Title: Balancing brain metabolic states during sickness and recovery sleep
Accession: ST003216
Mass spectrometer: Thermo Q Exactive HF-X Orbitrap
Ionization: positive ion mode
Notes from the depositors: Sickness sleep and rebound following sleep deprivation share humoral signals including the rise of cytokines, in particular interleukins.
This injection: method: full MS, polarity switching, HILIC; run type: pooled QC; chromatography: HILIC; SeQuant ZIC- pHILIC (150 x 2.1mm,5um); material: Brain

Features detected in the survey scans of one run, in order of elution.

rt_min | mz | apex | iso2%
4.53 | 445.1640 | 3.4e5 | -
4.55 | 303.1217 | 3.7e6 | -
4.55 | 384.2029 | 3.1e6 | -
4.55 | 241.2033 | 2.7e6 | -
4.55 | 83.0603 | 2.6e6 | -
4.55 | 98.0712 | 1.8e6 | -
4.55 | 101.0708 | 1.3e6 | -
4.55 | 99.0552 | 1.3e6 | -
4.55 | 302.1253 | 8.2e5 | -
4.55 | 112.0868 | 7.2e5 | -
4.55 | 110.0712 | 6.5e5 | -
4.55 | 101.0345 | 4.9e5 | -
4.55 | 528.2619 | 3.9e5 | -
4.55 | 447.1806 | 3.9e5 | -
4.55 | 97.0759 | 3.8e5 | -
4.55 | 451.2450 | 3.7e5 | -
4.55 | 489.3973 | 3.6e5 | -
4.55 | 186.0931 | 3.0e5 | -
4.55 | 154.1028 | 2.9e5 | -
4.55 | 129.1044 | 2.9e5 | -
4.55 | 192.0687 | 2.8e5 | -
4.57 | 171.1127 | 5.5e6 | -
4.57 | 160.0967 | 5.0e6 | -
4.57 | 135.1015 | 2.7e6 | -
4.57 | 423.1822 | 2.3e6 | -
4.57 | 137.0776 | 1.2e6 | -
4.57 | 82.0650 | 1.2e6 | -
4.57 | 319.0956 | 8.6e5 | -
4.57 | 356.1539 | 3.4e5 | -
4.59 | 159.0627 | 4.2e6 | -
4.59 | 112.0756 | 9.8e5 | -
4.61 | 155.1106 | 4.0e6 | -
4.61 | 80.0494 | 2.0e6 | -
4.61 | 425.1988 | 1.6e6 | -
4.61 | 262.1329 | 7.9e5 | -
4.61 | 158.1175 | 7.0e5 | -
4.61 | 187.1076 | 3.7e5 | -
4.61 | 271.0920 | 2.8e5 | -
4.61 | 405.1715 | 2.6e5 | -
4.61 | 583.2541 | 2.5e5 | -
4.63 | 280.1435 | 5.8e6 | 37
4.63 | 98.0712 | 2.2e6 | -
4.63 | 424.2025 | 8.4e5 | -
4.63 | 112.0868 | 7.5e5 | -
4.63 | 154.1110 | 5.5e5 | -
4.63 | 111.0440 | 4.1e5 | -
4.63 | 442.2253 | 3.7e5 | -
4.63 | 119.0728 | 3.0e5 | -
4.63 | 136.0869 | 2.8e5 | -
4.65 | 160.0967 | 5.0e6 | -
4.65 | 263.1293 | 3.1e6 | -
4.65 | 137.0936 | 2.3e6 | -
4.65 | 228.2320 | 2.0e6 | -
4.65 | 137.0776 | 1.7e6 | -
4.65 | 137.0672 | 1.6e6 | -
4.65 | 297.1700 | 1.6e6 | 40
4.65 | 89.0596 | 1.3e6 | -
4.65 | 86.0600 | 1.3e6 | -
4.65 | 166.0723 | 1.1e6 | -
4.65 | 245.1188 | 8.0e5 | -
4.65 | 137.0851 | 6.8e5 | -
4.65 | 137.0858 | 5.7e5 | -
4.65 | 72.0525 | 5.4e5 | -
4.65 | 154.0912 | 4.3e5 | -
4.65 | 83.0501 | 3.5e5 | -
4.66 | 125.0709 | 3.6e6 | -
4.66 | 255.1435 | 2.5e6 | -
4.66 | 383.2065 | 7.8e5 | -
4.66 | 385.2061 | 5.7e5 | -
4.66 | 266.1231 | 5.2e5 | -
4.66 | 215.1083 | 5.1e5 | -
4.66 | 304.2994 | 4.2e5 | -
4.66 | 426.2020 | 3.5e5 | -
4.72 | 129.1045 | 8.0e5 | -
4.72 | 244.1225 | 2.6e5 | -
4.74 | 85.0760 | 2.7e6 | -
4.74 | 112.0868 | 6.2e5 | -
4.74 | 110.0712 | 5.3e5 | -
4.74 | 212.1010 | 3.4e5 | -
4.76 | 137.0941 | 1.4e6 | -
4.76 | 182.1604 | 1.1e6 | -
4.76 | 125.0362 | 2.7e5 | -
4.78 | 218.1385 | 3.6e6 | -
4.78 | 212.0889 | 3.3e5 | -
4.78 | 257.0843 | 2.9e5 | -
4.78 | 402.1399 | 2.7e5 | -
4.80 | 113.0345 | 5.8e6 | -
4.80 | 137.0680 | 9.4e5 | -
4.80 | 97.0760 | 3.3e5 | -
4.80 | 191.1026 | 2.5e5 | -
4.81 | 245.0766 | 1.8e6 | -
4.81 | 137.0933 | 8.1e5 | -
4.81 | 267.0584 | 4.9e5 | -
4.81 | 456.2457 | 3.0e5 | -
4.83 | 229.1545 | 4.8e5 | -
4.83 | 205.0989 | 3.4e5 | -
4.85 | 135.1015 | 2.7e6 | -
4.85 | 190.0821 | 2.6e5 | -
4.87 | 446.2185 | 3.0e5 | -
4.89 | 330.0593 | 2.3e6 | -
